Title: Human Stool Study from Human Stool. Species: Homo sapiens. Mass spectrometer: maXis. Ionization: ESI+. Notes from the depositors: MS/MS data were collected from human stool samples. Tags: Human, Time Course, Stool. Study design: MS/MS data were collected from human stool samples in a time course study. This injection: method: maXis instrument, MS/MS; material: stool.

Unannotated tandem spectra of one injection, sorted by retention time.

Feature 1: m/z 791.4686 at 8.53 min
284.290 2
303.120 4
317.245 3
376.253 4
377.265 100
378.269 23
378.313 3
379.281 3
435.272 19
436.273 7
437.193 86
437.270 4
438.196 13
439.198 5

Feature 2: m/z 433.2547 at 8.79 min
109.977 9
123.124 8
129.056 9
139.052 10
141.066 11
216.009 9
243.167 9
331.225 23
345.188 10
355.230 10
373.237 9
375.251 17
431.240 27
433.255 100

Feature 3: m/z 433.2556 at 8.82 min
119.085 18
133.073 12
135.078 18
173.089 11
215.058 11
250.154 11
331.225 16
333.237 19
341.188 11
355.218 14
373.234 22
376.243 11
431.243 35
433.258 100

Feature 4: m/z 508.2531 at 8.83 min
153.039 32
157.061 18
271.127 19
346.677 19
365.194 19
391.718 14
434.228 18
448.220 13
449.262 17
462.268 19
476.254 100
476.759 80
477.260 32
477.751 14

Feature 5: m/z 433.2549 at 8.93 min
107.088 17
123.064 16
124.124 24
135.124 16
165.041 16
231.029 28
280.965 17
331.225 27
333.244 17
373.237 17
375.243 20
431.236 26
431.401 19
433.255 100

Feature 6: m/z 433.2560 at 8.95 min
149.018 16
164.065 15
175.156 16
213.103 16
254.200 24
284.139 17
287.052 16
355.216 26
373.229 30
375.254 18
401.341 21
415.363 20
431.241 32
433.255 100

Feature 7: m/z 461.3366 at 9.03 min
95.086 7
107.090 5
109.066 6
123.056 5
141.066 78
142.068 6
149.124 5
172.954 5
177.995 5
286.180 5
394.175 5
442.340 5
452.503 5
461.335 100

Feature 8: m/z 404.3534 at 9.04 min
116.983 8
126.091 7
180.171 7
192.957 6
207.202 6
229.217 6
267.165 9
312.291 7
312.329 6
343.222 6
362.334 7
387.342 6
402.340 11
404.351 100

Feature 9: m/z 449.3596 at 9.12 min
98.974 20
154.099 37
163.107 51
172.111 100
181.118 89
190.123 26
193.118 18
225.113 17
267.164 31
268.171 23
306.230 96
306.732 33
431.401 42
432.398 30

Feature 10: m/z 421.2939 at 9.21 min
114.071 9
146.081 26
190.105 9
285.187 11
305.156 8
319.132 8
362.205 8
370.310 37
371.316 18
372.324 9
403.376 16
405.392 9
419.279 19
421.295 100

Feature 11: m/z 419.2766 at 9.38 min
110.068 9
151.078 11
156.074 10
276.129 10
327.286 8
339.293 11
343.167 9
359.256 17
361.266 9
370.309 14
386.330 11
399.261 11
417.263 21
419.277 100

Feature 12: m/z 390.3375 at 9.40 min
107.088 6
109.097 5
110.106 5
112.076 23
113.076 4
149.109 9
149.135 6
163.082 4
224.118 4
263.233 5
330.320 4
335.168 5
374.334 4
390.335 100

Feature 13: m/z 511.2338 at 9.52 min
163.147 4
184.072 4
231.130 3
302.154 3
334.201 3
393.214 8
395.321 3
419.186 4
438.208 3
439.219 4
451.203 10
452.213 12
453.233 9
511.232 100

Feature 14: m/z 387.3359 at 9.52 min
106.066 7
112.075 7
126.093 5
135.038 6
152.095 12
161.131 7
165.097 5
239.253 5
241.978 5
275.168 5
318.274 6
345.185 5
385.313 5
387.337 100

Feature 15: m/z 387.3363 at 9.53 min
124.076 9
147.115 6
152.092 7
159.141 5
176.107 6
188.125 5
190.121 6
204.140 5
326.293 5
343.319 5
345.191 8
353.298 5
370.312 11
387.337 100

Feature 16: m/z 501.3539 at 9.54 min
147.125 6
173.131 8
175.114 5
178.082 6
202.171 6
210.125 5
224.095 13
225.127 6
340.216 5
343.225 5
345.161 5
349.693 5
433.142 5
501.353 100

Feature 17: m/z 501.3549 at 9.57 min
112.027 7
144.078 8
162.062 7
163.035 7
165.056 9
165.088 7
178.087 7
224.091 22
275.923 7
327.102 7
327.213 7
351.182 7
499.376 8
501.352 100

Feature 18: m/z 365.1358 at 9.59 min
105.857 6
112.076 7
149.107 86
150.111 26
163.125 7
165.118 6
237.120 7
299.228 6
320.282 6
345.327 100
346.327 29
348.181 6
363.337 46
365.132 11

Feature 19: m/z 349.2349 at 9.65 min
116.974 68
125.095 60
155.119 62
159.117 60
209.118 71
217.129 65
231.204 63
233.188 59
270.218 64
283.165 62
290.247 59
292.313 61
324.177 61
349.230 100

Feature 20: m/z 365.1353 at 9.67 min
112.077 6
121.079 9
149.081 5
149.107 56
150.113 25
151.107 6
163.121 7
253.111 5
344.161 8
345.324 100
346.326 34
347.330 9
363.336 34
365.139 17

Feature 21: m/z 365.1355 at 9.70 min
65.906 5
112.077 5
149.107 100
150.111 11
327.221 7
343.277 5
345.219 6
345.325 46
346.328 19
347.267 8
347.330 6
349.143 6
363.334 25
365.140 16

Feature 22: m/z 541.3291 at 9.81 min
186.099 4
213.114 43
214.115 13
220.057 6
227.094 7
229.109 9
245.060 6
263.068 19
265.066 7
415.250 6
475.342 20
476.347 8
523.319 6
541.329 100

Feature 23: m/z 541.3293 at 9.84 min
95.086 7
196.089 11
209.079 18
213.113 65
214.116 6
227.091 11
245.057 8
263.069 32
265.067 11
265.101 7
433.263 12
475.344 18
476.344 8
541.330 100

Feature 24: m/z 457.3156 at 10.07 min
105.077 6
107.082 6
133.104 8
137.045 100
138.049 6
144.080 11
155.011 8
165.033 5
172.806 6
203.121 6
235.113 5
359.218 7
433.264 6
457.316 22

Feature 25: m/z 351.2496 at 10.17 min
91.054 15
97.097 10
98.978 13
111.119 9
111.140 10
120.081 10
133.109 10
186.113 11
219.016 15
282.312 16
283.311 14
291.226 15
308.153 12
351.249 100

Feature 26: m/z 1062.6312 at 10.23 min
112.050 1
120.081 1
141.089 1
189.176 2
191.089 2
345.193 1
359.217 2
412.654 1
424.283 1
560.329 1
572.206 2
582.705 1
1034.634 2
1062.630 100

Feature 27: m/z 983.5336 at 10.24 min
164.857 2
187.104 2
353.161 3
353.208 3
355.188 2
421.270 3
447.105 3
451.259 2
457.232 2
539.799 3
633.270 2
673.462 2
675.835 2
983.534 100

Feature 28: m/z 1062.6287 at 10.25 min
263.138 2
336.784 2
357.158 2
362.288 2
367.215 3
373.189 3
453.199 2
482.740 2
540.301 3
544.283 2
591.258 2
733.479 2
754.527 2
1062.626 100

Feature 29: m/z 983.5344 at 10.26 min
78.984 3
190.235 4
321.135 3
371.655 3
375.231 3
491.210 3
553.251 3
652.522 3
653.507 3
657.425 3
667.473 5
671.774 3
686.462 3
983.531 100

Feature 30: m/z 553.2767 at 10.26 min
157.092 6
325.201 6
357.266 5
392.333 5
421.202 5
452.260 5
509.252 18
510.254 12
525.275 11
527.281 5
536.280 5
551.266 7
551.352 47
553.278 100

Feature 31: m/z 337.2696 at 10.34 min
98.974 36
107.098 38
115.053 34
121.102 62
135.118 63
147.115 42
167.007 36
169.998 35
186.125 36
233.187 53
269.143 47
320.302 35
321.206 100
337.267 65

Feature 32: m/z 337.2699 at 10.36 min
95.088 36
117.068 57
119.080 35
120.090 36
145.101 44
159.111 54
163.148 39
185.086 40
219.206 39
255.147 38
273.139 37
321.209 100
335.337 38
337.269 42

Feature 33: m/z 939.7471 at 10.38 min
339.218 17
340.221 3
357.229 31
358.232 7
359.232 2
375.239 14
376.241 3
623.506 1
639.484 100
640.486 37
641.489 8
642.493 2
643.474 1

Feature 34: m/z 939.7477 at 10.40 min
321.208 1
339.218 20
340.222 5
357.230 40
358.233 11
359.232 1
375.239 17
376.243 3
639.483 100
640.486 35
640.592 2
641.488 11
642.492 2
643.476 1

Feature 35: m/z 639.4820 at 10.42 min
321.208 7
323.254 50
324.255 13
327.224 5
337.269 100
338.274 26
339.219 26
340.220 5
341.205 3
357.228 28
358.232 8
375.238 12
376.240 4
639.484 10

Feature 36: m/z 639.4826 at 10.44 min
321.207 11
323.253 57
324.256 11
327.226 7
335.254 4
337.268 100
338.272 21
339.218 30
339.273 5
340.222 6
357.230 36
358.232 7
375.241 9
639.479 6

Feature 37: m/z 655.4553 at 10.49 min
271.085 17
321.238 57
323.253 23
324.258 12
327.226 85
328.232 17
336.174 29
337.180 36
351.248 80
352.252 79
353.253 22
355.189 70
356.194 15
359.253 100

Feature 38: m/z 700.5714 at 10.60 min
190.126 1
199.132 3
358.259 4
358.762 2
359.253 10
360.274 13
360.776 6
361.276 2
363.285 100
364.288 11

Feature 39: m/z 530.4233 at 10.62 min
170.107 16
171.119 11
181.119 18
187.134 17
190.128 32
199.131 100
206.130 13
208.140 34
321.207 23
339.220 13
339.257 13
358.270 14
360.276 86
360.778 48

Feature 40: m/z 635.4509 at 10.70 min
141.126 12
245.225 8
253.251 8
263.235 12
281.246 19
299.255 54
321.238 100
322.241 24
323.292 11
337.207 13
337.269 11
355.214 15
373.223 8
635.450 7

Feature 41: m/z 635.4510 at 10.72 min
121.100 7
141.127 7
245.224 5
253.251 7
263.235 8
281.245 16
299.256 36
321.237 100
322.241 21
323.290 7
337.206 12
337.268 14
355.213 17
373.224 9

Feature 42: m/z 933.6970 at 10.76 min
337.203 10
338.207 2
343.220 1
355.213 19
356.218 5
357.218 1
373.224 13
374.225 4
635.452 100
636.454 39
637.456 10
638.462 3
639.446 1

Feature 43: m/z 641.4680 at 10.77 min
109.101 9
121.100 9
135.115 11
141.127 25
245.225 15
253.251 19
263.235 18
281.245 37
287.271 13
299.257 100
300.259 19
305.282 8
323.291 19
343.219 31

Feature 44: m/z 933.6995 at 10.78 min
337.203 9
338.206 3
355.213 23
356.217 5
357.218 1
373.222 14
373.302 1
374.228 3
619.477 1
635.451 100
636.454 40
637.454 9
638.452 3
639.441 1

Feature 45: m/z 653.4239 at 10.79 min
215.055 13
271.081 13
289.092 13
321.237 15
352.169 11
353.173 32
355.175 17
370.187 13
371.185 100
372.189 21
373.187 39
391.196 10
651.424 11
653.420 12

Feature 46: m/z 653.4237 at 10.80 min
215.057 14
271.082 14
289.090 10
299.112 10
321.237 21
352.170 10
353.175 31
355.176 17
370.187 16
371.185 100
372.188 27
373.184 32
375.183 10
653.422 15

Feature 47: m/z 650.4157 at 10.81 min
321.237 52
322.240 15
349.226 10
350.148 11
350.264 12
351.247 11
352.167 16
353.174 36
355.174 13
370.185 19
371.186 100
372.190 24
373.186 21
650.422 10

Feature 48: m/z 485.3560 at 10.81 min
66.054 10
120.079 12
135.114 12
162.089 25
188.064 10
208.093 12
321.271 27
337.202 43
338.204 16
355.213 100
356.222 17
373.223 79
483.447 12
485.355 71

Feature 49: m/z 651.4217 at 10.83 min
215.054 9
321.237 30
322.239 15
351.255 14
352.172 19
353.174 43
369.184 12
370.186 26
371.185 100
372.186 26
373.186 16
374.187 11
388.193 10
651.422 13

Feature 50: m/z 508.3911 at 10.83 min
98.975 17
189.117 28
198.127 47
337.204 56
339.281 19
340.265 13
355.213 100
356.218 26
358.260 24
358.761 19
359.272 19
373.224 43
374.226 24
377.231 13

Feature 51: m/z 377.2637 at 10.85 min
136.118 22
140.000 12
142.979 14
147.079 13
175.144 12
175.181 13
198.125 13
203.018 12
207.129 13
231.139 15
287.231 13
292.302 13
348.286 12
377.263 100

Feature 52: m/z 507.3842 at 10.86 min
94.074 13
168.115 15
177.123 12
189.121 44
198.125 100
200.123 14
337.202 50
338.207 14
355.211 70
356.214 24
358.263 48
358.763 27
359.261 19
373.223 73

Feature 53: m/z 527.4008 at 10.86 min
98.973 37
121.099 11
177.116 11
189.120 72
198.125 99
200.120 7
335.224 9
358.260 100
358.762 68
359.267 16
359.770 8
371.183 7
377.233 22
378.238 7

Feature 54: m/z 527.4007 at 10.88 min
98.974 13
109.098 7
133.088 6
189.120 46
198.125 100
199.132 12
207.129 10
335.228 8
358.260 66
358.762 22
359.263 16
360.253 6
377.231 35
378.238 7

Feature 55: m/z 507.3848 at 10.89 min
95.085 12
98.973 15
121.099 10
189.120 30
198.127 65
322.277 13
337.203 36
355.214 100
356.218 22
358.260 42
358.761 22
373.224 56
374.227 11
377.232 18

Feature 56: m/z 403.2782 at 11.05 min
129.019 25
151.074 100
152.078 18
174.087 22
188.105 41
189.122 20
202.122 16
213.110 21
231.000 16
266.151 22
332.149 16
373.193 24
387.204 21
388.213 16

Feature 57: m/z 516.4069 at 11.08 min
98.974 19
147.115 12
189.118 60
190.114 12
198.125 100
199.129 12
207.131 20
347.262 38
347.771 18
358.258 57
358.315 12
358.764 34
359.769 10
377.230 28

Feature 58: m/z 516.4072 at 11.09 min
98.974 35
111.117 12
137.129 12
153.036 12
189.118 37
196.129 13
198.127 100
198.152 14
347.267 35
347.772 24
348.267 15
358.259 34
358.763 22
377.231 12

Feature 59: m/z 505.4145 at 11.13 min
98.974 31
165.085 15
167.035 13
177.122 15
187.128 17
189.117 48
196.138 25
198.125 100
205.146 16
217.144 14
317.757 16
347.268 69
347.769 43
371.221 12

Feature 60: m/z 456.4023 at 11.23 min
95.083 16
123.121 20
130.943 21
140.067 52
144.102 19
155.952 16
165.096 20
191.177 26
315.220 18
317.176 28
355.182 15
397.326 20
399.242 14
456.403 100

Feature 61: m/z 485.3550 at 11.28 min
162.091 18
163.151 6
189.117 7
205.155 7
208.094 7
263.223 6
300.706 5
321.274 8
327.268 5
478.199 6
482.405 7
483.397 6
483.422 8
485.355 100

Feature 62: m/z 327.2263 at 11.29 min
74.942 7
103.049 8
105.036 7
121.101 14
133.099 9
147.043 7
149.021 7
166.117 9
198.142 7
303.185 13
309.266 10
309.297 7
325.207 9
327.227 100

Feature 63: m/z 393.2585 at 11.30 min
93.069 20
107.088 17
131.083 18
132.100 17
135.072 12
159.112 16
164.112 13
261.213 14
262.216 15
271.099 15
333.238 13
333.282 16
391.240 26
393.256 100

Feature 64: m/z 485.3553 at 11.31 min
98.984 10
162.086 14
187.033 10
192.147 11
200.138 13
208.089 17
231.220 11
269.168 12
298.205 12
334.754 11
347.315 10
483.353 14
483.405 21
485.357 100

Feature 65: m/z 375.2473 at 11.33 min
95.085 20
105.069 12
113.058 27
121.101 19
125.017 15
188.034 11
201.004 10
235.041 13
261.059 11
270.101 11
317.181 12
332.357 12
373.257 10
375.250 100

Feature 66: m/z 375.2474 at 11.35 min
100.036 11
113.057 22
120.082 11
123.092 11
136.127 13
174.991 13
175.152 12
182.134 12
189.095 11
191.006 11
238.062 15
289.256 11
293.247 17
375.248 100

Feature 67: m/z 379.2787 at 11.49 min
95.043 22
95.086 24
119.084 15
131.084 19
143.082 20
145.101 21
147.115 16
161.135 26
163.113 14
173.128 29
185.121 15
278.247 13
335.179 14
379.276 100

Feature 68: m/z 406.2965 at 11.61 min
105.069 32
113.061 40
117.065 41
145.011 32
150.984 36
167.011 34
171.034 32
173.008 33
183.034 56
197.041 36
282.136 40
345.274 34
403.269 39
406.293 100

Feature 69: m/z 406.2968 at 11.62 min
149.134 27
173.006 21
183.034 21
187.023 21
223.029 25
252.121 29
271.024 21
317.178 21
333.175 23
345.268 21
345.320 21
404.275 25
404.305 22
406.298 100

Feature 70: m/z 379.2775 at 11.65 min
95.048 49
95.084 20
107.048 15
109.098 15
113.058 100
121.099 17
131.083 25
133.099 15
135.115 22
145.099 17
147.113 18
219.206 22
377.263 17
379.275 15

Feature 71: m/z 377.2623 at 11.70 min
95.047 38
95.084 16
107.083 16
113.059 100
121.100 17
133.098 21
135.079 16
135.116 27
139.072 16
145.098 37
153.089 19
159.113 18
301.246 26
377.261 31

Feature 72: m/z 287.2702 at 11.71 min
105.070 90
121.099 70
133.098 100
135.117 63
147.076 46
147.115 64
169.097 41
173.126 41
175.110 45
183.116 52
189.158 49
244.170 43
285.214 77
287.272 52

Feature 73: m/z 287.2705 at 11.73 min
93.068 34
105.068 87
107.084 35
109.100 59
119.084 41
121.100 45
133.099 60
135.078 62
135.114 95
147.112 100
149.129 34
161.128 50
205.191 35
285.218 84

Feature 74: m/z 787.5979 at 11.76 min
401.262 20
402.266 17
403.268 3
405.294 100
406.297 29
407.299 4

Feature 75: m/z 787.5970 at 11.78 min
401.262 22
402.265 17
403.269 4
405.294 100
406.297 26
407.301 4

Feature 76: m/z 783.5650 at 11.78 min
125.020 2
401.262 100
402.266 32
403.267 6
405.294 46
406.296 6

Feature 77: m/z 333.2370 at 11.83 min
91.053 14
121.102 27
130.998 12
165.123 13
168.095 15
193.030 15
196.091 14
204.144 12
236.271 15
272.209 12
312.191 13
314.080 12
331.249 14
333.237 100

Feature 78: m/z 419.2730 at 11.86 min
125.023 12
155.016 7
165.088 9
168.087 7
173.009 7
203.021 10
206.083 8
263.230 10
336.188 8
337.204 17
359.252 19
416.319 9
417.318 8
419.274 100

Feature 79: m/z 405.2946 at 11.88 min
101.079 3
163.181 3
177.109 3
215.155 4
257.042 3
273.148 4
319.906 3
320.329 3
337.200 6
343.253 4
364.241 3
402.447 3
403.276 96
405.296 100

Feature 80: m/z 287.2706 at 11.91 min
105.069 100
107.084 45
121.102 100
129.071 51
133.098 70
135.080 54
135.116 45
161.131 43
185.129 63
203.142 80
215.180 51
244.178 40
267.214 48
285.216 48

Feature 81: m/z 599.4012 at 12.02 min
119.084 18
135.115 28
147.116 20
183.028 19
269.030 21
283.045 21
285.257 18
303.266 42
304.267 21
321.275 100
322.281 20
437.214 48
438.220 24
439.211 18

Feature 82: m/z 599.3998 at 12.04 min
123.080 21
135.115 24
145.101 22
149.132 19
195.031 20
285.253 19
287.232 19
303.264 38
321.275 100
322.276 21
437.214 71
438.218 37
439.209 35
440.215 19

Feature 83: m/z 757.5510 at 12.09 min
125.020 3
377.263 82
378.266 19
379.269 3
403.279 100
404.281 26
405.284 4

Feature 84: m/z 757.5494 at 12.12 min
125.020 3
377.263 83
378.266 19
379.270 3
387.261 1
403.279 100
404.282 25
405.285 5

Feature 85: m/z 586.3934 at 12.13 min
113.059 49
171.025 19
183.028 23
185.019 18
187.022 20
197.046 40
209.081 18
277.250 100
278.247 32
295.260 44
303.265 37
321.275 43
437.216 37
438.224 19

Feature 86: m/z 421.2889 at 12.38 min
131.086 15
136.050 48
137.058 100
138.062 68
144.080 24
149.130 13
177.090 47
178.093 19
331.214 16
381.295 23
400.328 19
401.332 81
402.335 24
421.290 55

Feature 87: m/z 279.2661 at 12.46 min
109.099 22
111.077 9
120.083 9
121.098 10
134.094 20
135.116 12
147.111 9
149.021 100
150.026 9
151.029 10
165.050 8
165.128 9
203.115 8
279.265 38

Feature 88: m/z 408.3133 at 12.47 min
107.091 33
108.048 35
119.085 99
121.104 62
132.072 34
145.100 41
149.131 44
173.095 51
178.113 33
191.105 34
201.159 34
257.221 35
271.236 35
408.318 100

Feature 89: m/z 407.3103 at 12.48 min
105.069 8
107.081 19
143.082 8
146.104 9
184.983 15
187.106 8
207.023 9
225.152 8
256.103 8
279.263 16
323.163 13
387.136 8
405.282 11
407.311 100

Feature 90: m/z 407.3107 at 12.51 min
92.057 9
119.089 8
133.099 10
135.083 9
135.116 17
161.025 9
161.848 9
193.157 10
203.182 13
240.072 9
311.118 8
337.122 8
368.324 8
407.311 100

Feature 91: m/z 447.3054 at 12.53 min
123.082 2
135.114 2
149.095 3
151.074 10
152.079 2
165.058 2
165.089 8
177.090 3
189.124 2
191.104 5
205.124 3
387.281 8
388.285 4
447.305 100
